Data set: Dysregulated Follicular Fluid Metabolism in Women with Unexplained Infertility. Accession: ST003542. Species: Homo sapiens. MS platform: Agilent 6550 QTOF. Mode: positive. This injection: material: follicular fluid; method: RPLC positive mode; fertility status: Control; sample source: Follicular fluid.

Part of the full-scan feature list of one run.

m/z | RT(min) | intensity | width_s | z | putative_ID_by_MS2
687.5342 | 10.65 | 2.0e4 | 18 | 1 |
752.5768 | 10.65 | 1.9e4 | 15 | 1 |
604.5191 | 10.65 | 1.6e4 | 15 | - |
540.5293 | 10.71 | 5.2e6 | 18 | 1 | C34H70NO3+
701.5519 | 10.71 | 2.2e6 | 15 | 1 | SM 34:2;O2, C39H77N2O6P [M+H]+
723.5328 | 10.71 | 1.1e5 | 18 | 1 | C39H77N2NaO6P+
584.5450 | 10.71 | 2.3e4 | 19 | 1 |
796.6035 | 10.71 | 1.9e4 | 15 | 1 |
719.5606 | 10.71 | 1.8e4 | 27 | 1 |
711.5304 | 10.71 | 1.7e4 | 18 | 1 |
689.5519 | 10.75 | 4.0e5 | 19 | 1 |
184.0708 | 10.75 | 2.0e5 | 19 | 1 | C5H15NO4P+
725.5477 | 10.75 | 1.5e5 | 19 | 1 |
537.5282 | 10.75 | 9.8e4 | 16 | 1 |
727.5632 | 10.75 | 6.5e4 | 16 | 1 |
703.5676 | 10.80 | 4.9e6 | 18 | 1 |
730.5302 | 10.80 | 1.1e5 | 15 | 1 | PC 32:2, C40H76NO8P [M+H]+
774.5533 | 10.80 | 3.8e4 | 18 | 1 |
740.5136 | 10.80 | 3.4e4 | 18 | 1 |
754.5297 | 10.80 | 3.3e4 | 15 | 1 |
716.5139 | 10.80 | 2.3e4 | 15 | - |
715.5636 | 10.80 | 1.9e4 | 18 | 1 |
708.5046 | 10.84 | 4.6e5 | 16 | 1 |
663.4462 | 10.84 | 2.3e5 | 16 | 1 |
729.5818 | 10.84 | 1.8e5 | 18 | 1 | SM 36:2;O2, C41H81N2O6P [M+H]+
756.5452 | 10.84 | 1.7e5 | 16 | 1 | PC 34:3, C42H78NO8P [M+H]+
717.5770 | 10.84 | 2.7e4 | 17 | 1 | C40H81N2O6P [M+H]+
764.5138 | 10.84 | 2.4e4 | 15 | 1 |
742.5313 | 10.84 | 2.4e4 | 12 | - | C41H77NO8P+
607.3824 | 10.84 | 1.9e4 | 12 | 1 |
568.5603 | 10.91 | 4.8e5 | 16 | 1 |
780.5439 | 10.91 | 1.1e5 | 20 | 1 | C42H80NNaO8P+
744.5469 | 10.91 | 6.0e4 | 16 | 1 |
732.5439 | 10.91 | 5.6e4 | 20 | 1 |
731.5954 | 10.91 | 5.5e4 | 52 | 1 |
750.5342 | 10.91 | 3.4e4 | 17 | 1 |
804.5419 | 10.91 | 3.3e4 | 20 | 1 |
748.5208 | 10.91 | 2.2e4 | 13 | 1 |
594.5738 | 10.91 | 2.1e4 | 17 | 1 |
722.5204 | 10.91 | 2.0e4 | 13 | - |
565.5582 | 10.91 | 1.9e4 | 13 | - |
830.5580 | 10.91 | 1.9e4 | 17 | 1 |
758.5619 | 10.95 | 2.8e6 | 27 | 1 | C42H81NO8P+
782.5618 | 10.95 | 1.7e6 | 22 | 1 |
806.5613 | 10.95 | 4.2e5 | 26 | 1 | C46H80NO8P [M+H]+
752.5492 | 10.95 | 2.0e4 | 15 | 1 |
808.5750 | 11.09 | 1.7e5 | 54 | 1 |
766.5637 | 11.09 | 3.6e4 | 40 | 1 |
596.5890 | 11.09 | 1.7e4 | 19 | 1 |
768.5801 | 11.23 | 7.8e4 | 41 | 1 | C44H83NO7P+
742.5639 | 11.23 | 2.3e4 | 54 | 1 | C42H81NO7P+
760.5763 | 11.35 | 6.6e5 | 57 | 1 |
794.5963 | 11.43 | 8.5e4 | 46 | 1 |
734.5603 | 11.43 | 3.9e4 | 46 | 1 |
744.5800 | 11.43 | 3.2e4 | 42 | 1 |
757.6119 | 11.50 | 2.7e4 | 43 | - |
810.5931 | 11.55 | 6.4e5 | 38 | 1 | C44H86NNaO8P+
834.5911 | 11.55 | 1.0e5 | 34 | 1 |
770.5947 | 11.55 | 4.2e4 | 42 | 1 |
783.6224 | 11.55 | 1.8e4 | 22 | - |
786.5932 | 11.62 | 2.2e6 | 34 | 1 | PC 36:2, C44H84NO8P [M+H]+
812.6077 | 11.62 | 5.5e5 | 31 | 1 | PC 38:3, C46H86NO8P [M+H]+
796.6122 | 11.62 | 1.8e5 | 31 | 1 |
836.6061 | 11.62 | 1.1e5 | 31 | 1 |
746.5967 | 11.62 | 4.8e4 | 34 | 1 |
820.6104 | 11.62 | 2.3e4 | 34 | 1 |
785.6454 | 11.71 | 6.8e5 | 27 | - | SM 40:2;O2, C45H89N2O6P [M+H]+
811.6604 | 11.71 | 6.7e5 | 27 | 1 | SM 42:3;O2, C47H91N2O6P [M+H]+
759.6278 | 11.71 | 2.5e5 | 28 | - |
762.5881 | 11.71 | 1.2e5 | 34 | 1 |
838.6217 | 11.71 | 9.0e4 | 22 | 1 |
822.6275 | 11.71 | 5.9e4 | 26 | 1 |
772.6088 | 11.71 | 5.6e4 | 28 | - |
809.6408 | 11.71 | 5.6e4 | 77 | - |
848.6420 | 11.71 | 3.2e4 | 24 | 1 |
799.6601 | 11.75 | 2.5e5 | 31 | 1 | SM 41:2;O2, C46H91N2O6P [M+H]+
773.6428 | 11.75 | 1.1e5 | 27 | 1 |
824.6433 | 11.75 | 9.8e4 | 24 | 1 | C48H91NO7P+
850.6583 | 11.75 | 7.3e4 | 27 | 1 |
820.7281 | 11.75 | 2.3e4 | 17 | 1 |
807.6225 | 11.75 | 1.7e4 | 64 | - |
813.6758 | 11.81 | 1.7e6 | 38 | 1 | SM 42:2;O2, C47H93N2O6P [M+H]+
787.6596 | 11.81 | 1.1e6 | 37 | 1 |
718.6406 | 11.81 | 7.4e4 | 67 | 1 |
876.6741 | 11.81 | 6.0e4 | 35 | 1 |
846.7440 | 11.81 | 5.4e4 | 15 | 1 |
184.0704 | 11.81 | 4.3e4 | 29 | 1 |
367.3302 | 11.81 | 3.6e4 | 20 | 1 |
822.7438 | 11.81 | 3.1e4 | 20 | 1 |
690.6089 | 11.81 | 2.1e4 | 18 | 1 |
870.7428 | 11.81 | 2.0e4 | 15 | 1 |
695.5645 | 11.81 | 1.7e4 | 22 | 1 |
369.3471 | 11.86 | 5.3e5 | 31 | 1 |
900.7926 | 11.86 | 4.9e5 | 22 | 1 |
872.7608 | 11.86 | 2.0e5 | 18 | 1 |
898.7756 | 11.86 | 1.3e5 | 16 | 1 |
848.7603 | 11.86 | 1.1e5 | 18 | 1 |
924.7906 | 11.86 | 8.6e4 | 19 | 1 |
827.6878 | 11.86 | 4.1e4 | 43 | 1 |
896.7588 | 11.86 | 4.0e4 | 18 | 1 |
666.6093 | 11.86 | 3.4e4 | 31 | 1 |
886.7748 | 11.86 | 2.9e4 | 22 | 1 |
862.7743 | 11.86 | 2.4e4 | 22 | 1 |
922.7739 | 11.86 | 2.0e4 | 19 | 1 |
874.7771 | 11.90 | 4.8e5 | 19 | 1 |
801.6756 | 11.90 | 3.3e5 | 50 | 1 |
926.8069 | 11.90 | 2.3e5 | 25 | 1 |
850.7751 | 11.90 | 1.1e5 | 22 | 1 |
888.7909 | 11.90 | 7.7e4 | 22 | 1 |
879.7163 | 11.90 | 6.2e4 | 12 | 1 |
950.8047 | 11.90 | 3.1e4 | 25 | 1 |
601.5107 | 11.90 | 3.1e4 | 19 | 1 |
575.4953 | 11.90 | 2.9e4 | 19 | 1 |
671.5649 | 11.90 | 2.8e4 | 31 | 1 |
905.7425 | 11.90 | 2.0e4 | 15 | 1 |
855.7221 | 11.90 | 1.8e4 | 22 | 1 |
902.8079 | 11.96 | 1.1e6 | 21 | 1 |
876.7923 | 11.96 | 5.2e5 | 22 | 1 |
928.8226 | 11.96 | 3.5e5 | 21 | 1 |
878.8064 | 11.96 | 3.1e5 | 21 | 1 |
890.8055 | 11.96 | 7.1e4 | 21 | 1 |
852.6736 | 11.96 | 6.0e4 | 54 | 1 | C50H95NO7P+
577.5110 | 11.96 | 5.2e4 | 15 | 1 |
952.8201 | 11.96 | 4.4e4 | 21 | 1 |
881.7422 | 11.96 | 3.9e4 | 18 | 1 |
603.5259 | 11.96 | 3.0e4 | 18 | 1 |
914.8046 | 11.96 | 2.6e4 | 21 | 1 |
864.7894 | 11.96 | 2.3e4 | 25 | 1 |
904.8230 | 12.00 | 9.9e5 | 21 | 1 |
930.8375 | 12.00 | 3.2e5 | 21 | 1 |
916.8203 | 12.00 | 3.9e4 | 21 | 1 |
954.8346 | 12.00 | 3.5e4 | 21 | 1 |
918.8339 | 12.00 | 2.8e4 | 21 | 1 |
878.6903 | 12.06 | 9.8e4 | 50 | - |
815.6913 | 12.11 | 8.3e5 | 79 | 1 | SM 42:1;O2, C47H95N2O6P [M+H]+
854.6879 | 12.11 | 2.8e4 | 59 | 1 |
835.6558 | 12.16 | 7.1e4 | 62 | 1 |
823.6528 | 12.16 | 2.2e4 | 59 | - |
694.6410 | 12.21 | 1.0e5 | 63 | 1 |
540.5279 | 12.21 | 7.7e4 | 82 | 1 |
880.7035 | 12.21 | 3.5e4 | 47 | - |
837.6709 | 12.26 | 6.8e4 | 62 | 1 | C47H95N2NaO6P+
512.4966 | 12.26 | 6.0e4 | 89 | 1 |
568.5589 | 12.26 | 2.6e4 | 85 | 1 |
829.7027 | 12.32 | 3.6e4 | 85 | 1 |
415.2055 | 12.32 | 2.2e4 | 136 | 1 |
315.2275 | 12.37 | 1.1e5 | 70 | 1 |
368.0822 | 12.37 | 4.4e4 | 127 | 1 | C16H16F2N3O3S+
286.1395 | 12.37 | 2.5e4 | 80 | 1 |
682.3551 | 12.42 | 1.3e5 | 80 | 1 |
274.2698 | 12.42 | 2.4e4 | 293 | 1 |
460.2633 | 12.48 | 9.5e4 | 164 | 1 |
708.5022 | 12.69 | 2.5e4 | 288 | 1 |
384.0768 | 13.06 | 3.2e4 | 187 | - |
118.0850 | 13.58 | 2.2e4 | 99 | - |
780.5421 | 13.95 | 2.6e4 | 259 | - | C42H80NNaO8P+
102.1260 | 14.97 | 2.6e4 | 253 | - |
783.5643 | 15.49 | 1.6e5 | 236 | - |
806.5601 | 15.49 | 1.1e5 | 236 | 1 | C46H81NO8P+
813.6099 | 15.49 | 3.6e4 | 236 | - |
610.6165 | 16.09 | 5.4e4 | 249 | 1 |
582.5856 | 16.16 | 6.3e4 | 251 | 1 |
537.5286 | 16.35 | 1.2e5 | 273 | 1 |
565.5593 | 16.35 | 8.3e4 | 276 | 1 |
609.2732 | 16.63 | 1.7e5 | 237 | 1 | C33H41N2O9+
338.3369 | 16.63 | 1.0e5 | 25 | 1 |
585.2621 | 16.63 | 4.2e4 | 25 | 1 |
158.1511 | 16.63 | 3.3e4 | 32 | 1 |
299.1344 | 16.63 | 3.1e4 | 286 | 1 |
464.3669 | 16.63 | 1.9e4 | 270 | - |
475.2907 | 16.71 | 2.7e4 | 16 | 1 |
584.2546 | 16.71 | 2.4e4 | 23 | - |
812.6590 | 16.75 | 2.2e4 | 18 | - |
703.5668 | 16.84 | 1.5e5 | 20 | 1 |
701.5501 | 16.84 | 2.4e4 | 20 | 1 | SM 34:2;O2, C39H77N2O6P [M+H]+
496.3341 | 16.97 | 2.3e6 | 22 | 1 | LPC 16:0, C24H50NO7P [M+H]+
520.3349 | 16.97 | 6.8e5 | 29 | 1 | LPC 18:2, C26H50NO7P [M+H]+
524.3653 | 16.97 | 6.0e5 | 25 | 1 |
522.3489 | 16.97 | 3.8e5 | 22 | 1 |
544.3328 | 16.97 | 1.5e5 | 22 | 1 |
546.3471 | 16.97 | 7.8e4 | 22 | 1 |
518.3151 | 16.97 | 7.1e4 | 22 | 1 | C24H50NNaO7P+
702.2302 | 16.97 | 5.0e4 | 17 | 1 |
104.1055 | 16.97 | 3.3e4 | 22 | - |
585.2202 | 16.97 | 3.1e4 | 17 | 1 |
568.3320 | 16.97 | 2.9e4 | 22 | 1 |
494.3171 | 16.97 | 2.5e4 | 22 | 1 |
510.3486 | 16.97 | 2.5e4 | 22 | 1 |
542.3145 | 16.97 | 2.1e4 | 22 | 1 |
482.3530 | 16.97 | 1.9e4 | 22 | 1 |
730.2544 | 16.97 | 1.8e4 | 17 | 1 |
468.3017 | 16.97 | 1.7e4 | 26 | 1 | LPC 14:0, C22H46NO7P [M+H]+
179.0631 | 17.44 | 7.9e4 | 35 | 1 |
177.0670 | 17.44 | 4.5e4 | 32 | 1 |
119.0261 | 17.44 | 2.3e4 | 32 | 1 |
198.9980 | 17.56 | 2.5e4 | 50 | - |
257.0396 | 17.56 | 1.8e4 | 48 | - |
197.0022 | 17.56 | 1.8e4 | 43 | - |
131.1156 | 17.66 | 1.6e4 | 138 | - |
